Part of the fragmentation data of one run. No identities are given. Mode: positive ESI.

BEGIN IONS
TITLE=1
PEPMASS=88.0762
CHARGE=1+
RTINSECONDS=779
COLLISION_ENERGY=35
68.0468 1
68.0501 1
70.0658 22
88.0762 100
END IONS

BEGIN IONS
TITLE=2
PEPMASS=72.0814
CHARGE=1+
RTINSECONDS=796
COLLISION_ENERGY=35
72.0451 1
72.0815 100
END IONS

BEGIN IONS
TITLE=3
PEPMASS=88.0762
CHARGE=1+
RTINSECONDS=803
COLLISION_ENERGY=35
70.0658 26
88.0762 100
END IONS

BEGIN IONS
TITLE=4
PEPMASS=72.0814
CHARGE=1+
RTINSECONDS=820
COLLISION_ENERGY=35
72.0451 1
72.0814 100
END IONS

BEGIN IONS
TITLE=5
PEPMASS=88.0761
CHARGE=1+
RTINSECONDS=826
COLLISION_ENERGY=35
70.0658 24
88.0762 100
END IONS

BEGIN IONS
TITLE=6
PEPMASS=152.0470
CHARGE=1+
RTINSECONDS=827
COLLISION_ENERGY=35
58.0658 13
59.0737 17
142.0336 5
152.0471 100
END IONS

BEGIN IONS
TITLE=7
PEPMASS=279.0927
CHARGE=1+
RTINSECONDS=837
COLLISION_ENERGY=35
61.0920 3
61.9521 3
149.0237 14
219.0564 24
279.0933 100
END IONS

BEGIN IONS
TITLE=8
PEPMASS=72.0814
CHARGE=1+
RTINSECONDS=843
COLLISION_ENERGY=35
72.0814 100
END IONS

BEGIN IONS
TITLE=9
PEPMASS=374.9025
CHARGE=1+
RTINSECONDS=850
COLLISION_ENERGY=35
51.0300 64
61.9728 68
67.9354 76
220.2431 80
338.8845 96
355.3396 100
362.0270 82
END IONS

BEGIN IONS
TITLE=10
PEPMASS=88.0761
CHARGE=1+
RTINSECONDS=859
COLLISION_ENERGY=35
70.0658 25
88.0763 100
END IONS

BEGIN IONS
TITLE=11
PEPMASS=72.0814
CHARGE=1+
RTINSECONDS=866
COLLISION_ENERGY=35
72.0450 1
72.0814 100
END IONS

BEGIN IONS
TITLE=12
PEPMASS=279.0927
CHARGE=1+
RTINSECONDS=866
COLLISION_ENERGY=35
62.0655 3
124.0842 4
137.0351 4
149.0236 14
152.9845 3
170.0011 3
170.1264 4
219.0566 30
279.0930 100
END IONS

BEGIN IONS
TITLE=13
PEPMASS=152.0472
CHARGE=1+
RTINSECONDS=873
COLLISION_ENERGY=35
57.9509 4
58.0659 15
59.0737 15
98.0563 5
126.9500 5
147.9512 5
152.0472 100
END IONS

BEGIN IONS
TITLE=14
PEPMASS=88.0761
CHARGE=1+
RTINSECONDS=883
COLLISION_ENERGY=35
66.9495 1
70.0658 28
88.0762 100
END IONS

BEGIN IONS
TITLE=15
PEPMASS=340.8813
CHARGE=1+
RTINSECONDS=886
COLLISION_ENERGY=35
128.9536 100
END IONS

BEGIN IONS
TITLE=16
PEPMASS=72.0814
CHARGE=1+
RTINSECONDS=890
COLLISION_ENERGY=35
72.0451 1
72.0814 100
END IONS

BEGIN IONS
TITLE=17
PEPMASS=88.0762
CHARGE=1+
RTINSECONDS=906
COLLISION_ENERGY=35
70.0658 22
88.0762 100
END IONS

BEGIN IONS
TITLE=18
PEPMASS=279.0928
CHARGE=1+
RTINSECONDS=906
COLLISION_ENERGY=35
149.0235 16
159.8170 4
219.0568 31
227.0205 4
279.0932 100
END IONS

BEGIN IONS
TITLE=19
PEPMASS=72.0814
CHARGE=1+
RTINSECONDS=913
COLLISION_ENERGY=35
72.0450 1
72.0814 100
END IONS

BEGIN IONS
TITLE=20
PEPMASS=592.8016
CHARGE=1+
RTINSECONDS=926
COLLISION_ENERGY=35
128.9536 100
446.8468 15
END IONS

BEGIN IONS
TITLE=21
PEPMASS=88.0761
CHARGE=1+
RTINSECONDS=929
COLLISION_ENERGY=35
70.0658 23
77.0043 1
88.0762 100
END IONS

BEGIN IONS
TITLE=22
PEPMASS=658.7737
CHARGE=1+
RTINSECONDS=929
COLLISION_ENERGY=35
128.9536 100
END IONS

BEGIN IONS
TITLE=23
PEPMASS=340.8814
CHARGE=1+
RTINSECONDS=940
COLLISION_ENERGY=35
128.9536 100
END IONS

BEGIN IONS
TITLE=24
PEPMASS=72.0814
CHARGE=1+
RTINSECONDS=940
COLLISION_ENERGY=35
72.0451 1
72.0814 100
END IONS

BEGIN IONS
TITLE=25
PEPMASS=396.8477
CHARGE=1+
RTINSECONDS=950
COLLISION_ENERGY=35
76.9019 35
144.9278 100
170.9885 40
189.1906 44
END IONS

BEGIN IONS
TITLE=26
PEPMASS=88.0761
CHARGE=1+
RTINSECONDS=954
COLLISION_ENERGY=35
53.0122 1
70.0657 23
88.0762 100
END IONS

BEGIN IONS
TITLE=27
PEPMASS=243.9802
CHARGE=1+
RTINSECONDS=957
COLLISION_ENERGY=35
53.9455 82
101.1117 92
143.8529 100
152.0523 90
END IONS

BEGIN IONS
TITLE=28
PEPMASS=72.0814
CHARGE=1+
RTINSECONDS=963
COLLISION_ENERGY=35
57.0580 1
72.0814 100
END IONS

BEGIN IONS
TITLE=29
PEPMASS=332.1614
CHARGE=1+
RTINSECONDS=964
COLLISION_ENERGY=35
54.0769 97
81.9564 64
152.1325 88
172.0829 100
244.1323 96
END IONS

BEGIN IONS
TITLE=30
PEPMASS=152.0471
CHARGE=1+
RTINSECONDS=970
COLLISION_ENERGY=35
58.0659 21
59.0736 18
87.9524 5
130.8407 6
152.0472 100
END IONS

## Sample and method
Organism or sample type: Mus musculus
Mass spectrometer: Thermo Q Exactive Orbitrap
Genotype: wild type
Material: placenta
Method: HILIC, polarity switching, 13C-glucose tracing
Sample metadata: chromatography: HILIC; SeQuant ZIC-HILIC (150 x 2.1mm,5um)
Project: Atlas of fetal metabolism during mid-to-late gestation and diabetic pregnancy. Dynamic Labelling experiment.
